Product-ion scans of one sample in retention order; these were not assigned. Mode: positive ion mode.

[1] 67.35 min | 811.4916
184.080 ... 49; 321.392 ... 35; 340.027 ... 208; 341.015 ... 83; 342.085 ... 83; 417.500 ... 325; 419.449 ... 353; 435.436 ... 796; 436.484 ... 1000; 437.494 ... 616; 627.681 ... 31; 751.672 ... 218; 752.714 ... 103; 767.746 ... 57; 791.877 ... 36; 792.914 ... 109; 793.686 ... 307; 794.611 ... 164

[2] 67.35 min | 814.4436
95.085 ... 34; 125.000 ... 35; 184.073 ... 1000; 185.077 ... 35; 294.315 ... 32; 339.289 ... 594; 341.305 ... 35; 367.320 ... 62; 378.411 ... 38; 392.291 ... 59; 395.351 ... 133; 423.383 ... 372; 425.399 ... 55; 451.414 ... 96; 476.386 ... 110; 814.444 ... 296

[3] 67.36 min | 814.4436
184.024 ... 209; 339.412 ... 167; 364.293 ... 112; 390.317 ... 62; 392.364 ... 440; 395.447 ... 51; 420.494 ... 207; 423.443 ... 206; 448.422 ... 133; 451.466 ... 75; 474.467 ... 72; 476.457 ... 1000; 629.801 ... 39; 673.807 ... 72; 754.702 ... 51; 795.851 ... 83; 796.817 ... 271

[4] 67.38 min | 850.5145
124.999 ... 61; 146.982 ... 310; 184.073 ... 1000; 185.077 ... 44; 274.968 ... 30; 791.589 ... 51

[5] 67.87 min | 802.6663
183.990 ... 1000; 661.864 ... 97; 783.979 ... 54; 784.922 ... 109

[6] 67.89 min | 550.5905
239.204 ... 34; 270.315 ... 42; 284.264 ... 129; 294.314 ... 193; 296.311 ... 213; 298.320 ... 147; 493.325 ... 31; 494.530 ... 50; 495.327 ... 192; 515.667 ... 31; 532.627 ... 1000; 533.616 ... 611; 534.340 ... 37

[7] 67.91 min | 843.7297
183.959 ... 1000; 184.879 ... 43; 697.782 ... 32; 702.928 ... 68; 719.732 ... 137; 783.821 ... 46; 784.637 ... 31; 807.789 ... 33; 825.806 ... 445

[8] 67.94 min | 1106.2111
296.331 ... 60; 297.335 ... 38; 552.609 ... 624; 553.611 ... 1000; 554.614 ... 399; 555.616 ... 42

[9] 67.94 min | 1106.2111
552.890 ... 526; 553.568 ... 1000; 554.390 ... 222

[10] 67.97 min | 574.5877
293.269 ... 26; 320.292 ... 25; 321.300 ... 797; 322.308 ... 70; 559.566 ... 47; 574.588 ... 1000

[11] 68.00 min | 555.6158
296.538 ... 123; 297.526 ... 294; 298.521 ... 163; 536.887 ... 1000

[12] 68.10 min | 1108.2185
552.831 ... 287; 553.778 ... 894; 554.726 ... 1000; 555.705 ... 444; 556.708 ... 58

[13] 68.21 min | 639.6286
155.084 ... 63; 158.010 ... 128; 172.959 ... 330; 173.944 ... 61; 201.066 ... 1000; 217.269 ... 64; 219.067 ... 91; 283.217 ... 69; 313.349 ... 98; 579.281 ... 59; 581.490 ... 96; 593.946 ... 119; 597.658 ... 58; 603.872 ... 60; 611.787 ... 63; 620.987 ... 76; 621.703 ... 948; 622.732 ... 328

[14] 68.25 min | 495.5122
163.105 ... 167; 215.216 ... 167; 229.154 ... 216; 237.244 ... 170; 243.254 ... 235; 257.248 ... 215; 271.285 ... 265; 285.284 ... 382; 299.314 ... 409; 313.348 ... 315; 327.406 ... 423; 341.412 ... 475; 383.415 ... 518; 425.514 ... 196; 439.360 ... 1000; 440.318 ... 158; 475.539 ... 175; 477.479 ... 475

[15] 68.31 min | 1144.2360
434.462 ... 82; 529.705 ... 115; 552.759 ... 628; 554.855 ... 81; 557.618 ... 87; 561.535 ... 91; 592.831 ... 1000; 721.635 ... 88; 876.014 ... 247; 884.907 ... 130; 985.289 ... 86; 1012.132 ... 140; 1030.074 ... 107; 1084.274 ... 327; 1086.111 ... 82; 1090.621 ... 84; 1101.880 ... 81; 1126.443 ... 313

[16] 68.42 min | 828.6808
183.997 ... 1000; 392.404 ... 46; 490.466 ... 33; 629.791 ... 45; 687.823 ... 69; 768.801 ... 52; 769.782 ... 214; 810.893 ... 164; 811.787 ... 39

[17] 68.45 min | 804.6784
183.987 ... 1000; 185.058 ... 59; 495.481 ... 54; 507.603 ... 34; 521.619 ... 113; 522.637 ... 266; 533.541 ... 180; 535.643 ... 34; 540.667 ... 40; 547.519 ... 133; 549.556 ... 54; 559.621 ... 32; 561.601 ... 59; 605.628 ... 235; 663.709 ... 33; 745.688 ... 46; 786.902 ... 254; 787.835 ... 79

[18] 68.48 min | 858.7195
183.996 ... 803; 184.987 ... 154; 186.032 ... 48; 717.777 ... 1000; 798.948 ... 36; 799.846 ... 31; 839.906 ... 36; 840.995 ... 112; 841.904 ... 33

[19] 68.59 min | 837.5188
340.054 ... 149; 463.555 ... 1000; 819.995 ... 87; 820.636 ... 85

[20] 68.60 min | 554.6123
296.331 ... 297; 297.335 ... 387; 298.338 ... 45; 300.326 ... 38; 301.329 ... 43; 535.601 ... 229; 536.605 ... 53; 554.614 ... 1000

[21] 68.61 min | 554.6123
535.808 ... 1000; 536.823 ... 44

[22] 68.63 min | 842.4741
184.025 ... 129; 287.320 ... 45; 295.341 ... 44; 313.314 ... 84; 392.423 ... 142; 420.451 ... 55; 495.542 ... 457; 521.556 ... 564; 543.564 ... 52; 569.581 ... 197; 571.579 ... 58; 575.646 ... 41; 597.617 ... 347; 625.643 ... 274; 807.779 ... 67; 824.047 ... 72; 824.944 ... 126; 825.849 ... 1000

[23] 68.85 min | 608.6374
282.315 ... 149; 284.295 ... 777; 285.298 ... 835; 286.301 ... 114; 296.331 ... 698; 298.310 ... 134; 299.313 ... 109; 300.326 ... 1000; 326.342 ... 96; 327.344 ... 133; 328.357 ... 118; 338.378 ... 126; 340.357 ... 623; 341.360 ... 965; 342.363 ... 159; 352.393 ... 619; 356.388 ... 632; 590.659 ... 493

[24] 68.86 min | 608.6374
139.053 ... 44; 153.097 ... 51; 284.288 ... 302; 285.299 ... 286; 300.354 ... 219; 340.372 ... 354; 341.392 ... 392; 342.384 ... 67; 551.436 ... 31; 552.427 ... 141; 590.007 ... 60; 590.880 ... 411; 591.679 ... 1000

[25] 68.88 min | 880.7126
183.998 ... 588; 311.242 ... 67; 535.549 ... 1000; 595.576 ... 64; 605.711 ... 36; 607.661 ... 37; 609.568 ... 46; 621.652 ... 38; 623.579 ... 46; 633.633 ... 70; 635.662 ... 63; 697.799 ... 41; 819.743 ... 48; 820.747 ... 679; 821.743 ... 905; 824.811 ... 37; 863.086 ... 88; 863.915 ... 212

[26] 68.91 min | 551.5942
296.442 ... 267; 534.799 ... 1000

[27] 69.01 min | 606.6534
228.229 ... 93; 267.264 ... 45; 284.230 ... 935; 298.272 ... 93; 300.326 ... 879; 312.310 ... 98; 326.384 ... 59; 328.403 ... 71; 340.374 ... 948; 356.403 ... 1000; 495.260 ... 56; 522.677 ... 61; 546.558 ... 59; 550.534 ... 79; 551.396 ... 306; 570.638 ... 46; 588.621 ... 609; 589.657 ... 357

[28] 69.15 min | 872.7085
184.000 ... 1000; 525.641 ... 90; 526.662 ... 91; 527.582 ... 60; 545.559 ... 178; 573.686 ... 94; 575.552 ... 127; 577.742 ... 88; 600.742 ... 82; 601.663 ... 137; 617.584 ... 222; 645.657 ... 201; 687.852 ... 149; 731.837 ... 62; 813.734 ... 114; 854.069 ... 155; 855.003 ... 335; 855.870 ... 545

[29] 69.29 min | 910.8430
479.514 ... 129; 507.576 ... 147; 536.716 ... 121; 561.684 ... 134; 580.714 ... 158; 634.851 ... 150; 635.812 ... 270; 650.615 ... 129; 791.819 ... 126; 825.773 ... 150; 847.615 ... 198; 850.871 ... 123; 851.852 ... 169; 852.933 ... 265; 863.671 ... 175; 892.094 ... 134; 893.183 ... 576; 893.955 ... 1000

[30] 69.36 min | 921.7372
293.213 ... 38; 311.241 ... 80; 575.621 ... 1000; 576.596 ... 778; 621.554 ... 94; 622.558 ... 105; 649.622 ... 99; 650.611 ... 105; 903.917 ... 157; 904.863 ... 307

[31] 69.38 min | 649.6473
141.094 ... 244; 155.059 ... 299; 169.117 ... 377; 183.074 ... 539; 197.165 ... 306; 211.124 ... 423; 225.227 ... 455; 239.134 ... 714; 253.186 ... 332; 267.228 ... 316; 297.260 ... 605; 337.304 ... 620; 375.425 ... 1000; 379.380 ... 296; 393.407 ... 961; 607.649 ... 360; 631.505 ... 734; 632.645 ... 252

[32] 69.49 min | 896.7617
313.281 ... 62; 547.583 ... 43; 549.625 ... 444; 550.617 ... 177; 551.638 ... 128; 575.631 ... 109; 577.638 ... 63; 597.633 ... 242; 599.667 ... 61; 623.639 ... 119; 625.642 ... 180; 651.684 ... 208; 836.695 ... 33; 861.827 ... 57; 879.826 ... 1000

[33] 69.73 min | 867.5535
340.100 ... 138; 341.108 ... 99; 342.065 ... 101; 473.658 ... 757; 474.653 ... 440; 612.977 ... 132; 613.818 ... 98; 625.709 ... 132; 639.642 ... 110; 683.790 ... 99; 782.772 ... 920; 785.781 ... 126; 807.775 ... 1000; 808.888 ... 978; 810.077 ... 137; 823.549 ... 108; 849.035 ... 220; 850.051 ... 775

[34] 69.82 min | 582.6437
563.836 ... 1000; 564.830 ... 54

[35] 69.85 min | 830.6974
184.020 ... 1000; 573.627 ... 108; 574.590 ... 122; 576.728 ... 37; 601.644 ... 105; 602.619 ... 98; 689.762 ... 85; 811.914 ... 49; 812.885 ... 134

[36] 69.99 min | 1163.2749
580.776 ... 352; 581.728 ... 1000; 582.695 ... 944; 583.678 ... 313

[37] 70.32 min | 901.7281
314.265 ... 65; 551.626 ... 92; 552.597 ... 187; 553.611 ... 239; 554.615 ... 81; 573.554 ... 65; 577.688 ... 68; 578.621 ... 194; 579.620 ... 266; 580.625 ... 119; 601.603 ... 67; 626.622 ... 225; 627.636 ... 400; 628.627 ... 262; 645.534 ... 126; 866.938 ... 61; 883.921 ... 446; 884.890 ... 1000

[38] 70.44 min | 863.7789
95.085 ... 605; 110.001 ... 551; 171.986 ... 498; 181.090 ... 556; 192.080 ... 548; 197.075 ... 587; 313.256 ... 1000; 339.893 ... 577; 498.878 ... 541; 551.478 ... 954; 581.266 ... 515; 654.166 ... 627; 675.237 ... 653; 683.706 ... 678; 684.553 ... 518; 726.917 ... 681; 845.910 ... 822; 858.242 ... 637

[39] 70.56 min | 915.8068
564.558 ... 120; 565.644 ... 179; 566.669 ... 126; 567.657 ... 107; 577.554 ... 166; 587.622 ... 456; 615.664 ... 169; 631.632 ... 123; 633.703 ... 208; 640.713 ... 173; 641.612 ... 139; 645.604 ... 371; 658.713 ... 168; 659.626 ... 348; 855.832 ... 115; 896.977 ... 426; 897.943 ... 1000; 898.855 ... 845

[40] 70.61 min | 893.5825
340.040 ... 123; 501.592 ... 803; 519.572 ... 1000; 565.672 ... 63; 611.597 ... 59; 623.469 ... 38; 636.670 ... 44; 637.591 ... 70; 833.881 ... 53; 834.826 ... 43; 835.796 ... 42; 874.952 ... 61; 875.984 ... 142; 876.718 ... 43

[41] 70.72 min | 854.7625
108.134 ... 56; 141.975 ... 60; 184.073 ... 1000; 189.145 ... 63; 189.794 ... 48; 372.212 ... 54; 409.494 ... 62; 441.843 ... 58; 449.440 ... 67; 551.499 ... 118; 572.461 ... 75; 576.509 ... 88; 577.514 ... 83; 598.490 ... 127; 599.490 ... 133; 600.508 ... 94; 770.745 ... 64

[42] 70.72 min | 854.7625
184.049 ... 42; 240.252 ... 72; 311.330 ... 69; 510.547 ... 625; 571.665 ... 124; 572.544 ... 195; 573.592 ... 195; 574.693 ... 112; 575.596 ... 81; 597.500 ... 393; 598.554 ... 1000; 599.572 ... 330; 600.566 ... 142; 601.662 ... 77; 610.673 ... 91; 626.615 ... 62; 837.938 ... 70; 838.804 ... 426

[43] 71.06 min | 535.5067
123.043 ... 240; 134.979 ... 209; 141.084 ... 196; 225.224 ... 167; 237.234 ... 272; 255.202 ... 150; 281.201 ... 695; 289.347 ... 336; 295.301 ... 198; 299.360 ... 229; 307.277 ... 554; 313.304 ... 222; 461.506 ... 209; 475.364 ... 177; 481.569 ... 792; 517.465 ... 1000; 518.357 ... 204; 519.302 ... 313

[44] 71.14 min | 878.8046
577.712 ... 337; 578.683 ... 1000; 579.648 ... 985; 603.686 ... 117; 604.688 ... 403; 605.681 ... 418; 860.953 ... 39; 861.920 ... 247

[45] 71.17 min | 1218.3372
608.670 ... 486; 609.673 ... 1000; 610.676 ... 574; 611.680 ... 56

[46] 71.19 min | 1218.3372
609.064 ... 973; 609.848 ... 1000; 610.721 ... 349

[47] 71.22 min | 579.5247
123.110 ... 91; 135.088 ... 143; 137.087 ... 110; 149.115 ... 94; 151.129 ... 98; 165.148 ... 83; 221.245 ... 67; 239.259 ... 557; 240.254 ... 421; 247.278 ... 256; 248.270 ... 233; 265.304 ... 966; 266.292 ... 1000; 267.276 ... 147; 313.335 ... 157; 314.341 ... 184; 321.360 ... 152; 322.340 ... 216

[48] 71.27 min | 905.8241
601.656 ... 32; 603.681 ... 148; 604.716 ... 588; 605.690 ... 1000; 606.686 ... 714; 621.610 ... 40; 649.753 ... 41; 887.938 ... 66; 888.972 ... 281

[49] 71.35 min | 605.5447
135.013 ... 113; 149.077 ... 78; 151.084 ... 75; 163.097 ... 57; 165.082 ... 58; 247.214 ... 255; 248.220 ... 164; 265.245 ... 1000; 266.242 ... 651; 267.221 ... 165; 293.275 ... 85; 321.299 ... 204; 322.290 ... 180; 339.306 ... 130; 340.327 ... 165; 341.316 ... 83; 530.582 ... 217; 531.594 ... 94

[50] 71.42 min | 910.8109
311.261 ... 39; 312.268 ... 48; 563.684 ... 376; 564.693 ... 1000; 565.679 ... 838; 610.687 ... 114; 611.693 ... 140; 624.653 ... 49; 625.655 ... 145; 626.663 ... 208; 627.644 ... 252; 628.687 ... 58; 650.745 ... 55; 651.667 ... 105; 652.680 ... 290; 653.681 ... 329; 893.197 ... 83; 893.954 ... 854

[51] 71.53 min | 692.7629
153.073 ... 34; 370.408 ... 56; 674.040 ... 36; 674.900 ... 219; 675.782 ... 1000

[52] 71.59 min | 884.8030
537.623 ... 310; 538.654 ... 440; 564.678 ... 32; 601.675 ... 30; 611.698 ... 105; 612.672 ... 238; 625.672 ... 34; 626.664 ... 79; 628.719 ... 42; 868.198 ... 110; 868.932 ... 1000

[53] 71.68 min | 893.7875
313.257 ... 175; 563.616 ... 1000; 578.631 ... 57; 579.628 ... 76; 591.630 ... 104; 592.643 ... 177; 593.641 ... 224; 594.649 ... 110; 605.659 ... 68; 606.651 ... 75; 607.669 ... 78; 611.622 ... 448; 619.659 ... 69; 637.658 ... 69; 651.626 ... 245; 653.622 ... 131; 875.878 ... 119; 876.897 ... 68

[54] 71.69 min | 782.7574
133.176 ... 35; 146.982 ... 247; 152.835 ... 31; 184.073 ... 1000; 443.100 ... 32; 509.454 ... 42; 523.483 ... 47; 577.519 ... 86; 599.498 ... 187; 637.254 ... 37; 702.006 ... 34; 723.489 ... 55

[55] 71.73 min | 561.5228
121.049 ... 122; 123.038 ... 130; 125.062 ... 94; 135.037 ... 177; 137.110 ... 135; 149.086 ... 198; 151.131 ... 155; 163.057 ... 125; 165.130 ... 75; 177.197 ... 112; 191.147 ... 79; 205.166 ... 108; 237.226 ... 109; 289.293 ... 497; 295.294 ... 106; 305.345 ... 70; 307.343 ... 970; 543.687 ... 1000

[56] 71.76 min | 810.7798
95.085 ... 54; 109.102 ... 43; 123.116 ... 40; 184.073 ... 1000; 537.486 ... 101; 551.505 ... 46; 753.626 ... 46; 754.616 ... 35

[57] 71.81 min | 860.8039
129.089 ... 73; 184.073 ... 1000; 185.076 ... 102; 267.268 ... 261; 300.792 ... 69; 316.778 ... 74; 323.331 ... 202; 361.158 ... 71; 402.048 ... 84; 421.750 ... 80; 443.219 ... 69; 475.301 ... 77; 504.516 ... 73; 523.424 ... 70; 555.887 ... 74; 640.203 ... 73; 641.285 ... 69; 842.918 ... 96

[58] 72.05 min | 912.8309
563.615 ... 382; 565.683 ... 219; 566.667 ... 581; 567.652 ... 480; 611.655 ... 46; 613.682 ... 161; 625.692 ... 76; 626.631 ... 132; 627.638 ... 257; 628.657 ... 156; 629.635 ... 183; 638.796 ... 46; 639.742 ... 124; 653.683 ... 95; 654.688 ... 118; 655.660 ... 187; 895.275 ... 118; 895.943 ... 1000

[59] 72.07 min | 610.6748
591.849 ... 1000; 592.788 ... 90

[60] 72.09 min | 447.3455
85.049 ... 212; 99.053 ... 180; 141.076 ... 740; 148.977 ... 63; 289.099 ... 1000; 307.226 ... 330

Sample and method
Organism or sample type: Homo sapiens
Instrument: LTQ Orbitrap Velos
Preparation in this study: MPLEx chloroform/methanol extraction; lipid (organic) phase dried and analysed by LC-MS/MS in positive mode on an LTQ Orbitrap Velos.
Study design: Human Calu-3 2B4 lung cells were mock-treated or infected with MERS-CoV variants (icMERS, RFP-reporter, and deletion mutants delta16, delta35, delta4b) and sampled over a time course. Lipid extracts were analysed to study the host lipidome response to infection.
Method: lipidomics, positive mode
Time: 7 hours
Treatment: mock infection
Material: Calu-3 2B4 cells
Project: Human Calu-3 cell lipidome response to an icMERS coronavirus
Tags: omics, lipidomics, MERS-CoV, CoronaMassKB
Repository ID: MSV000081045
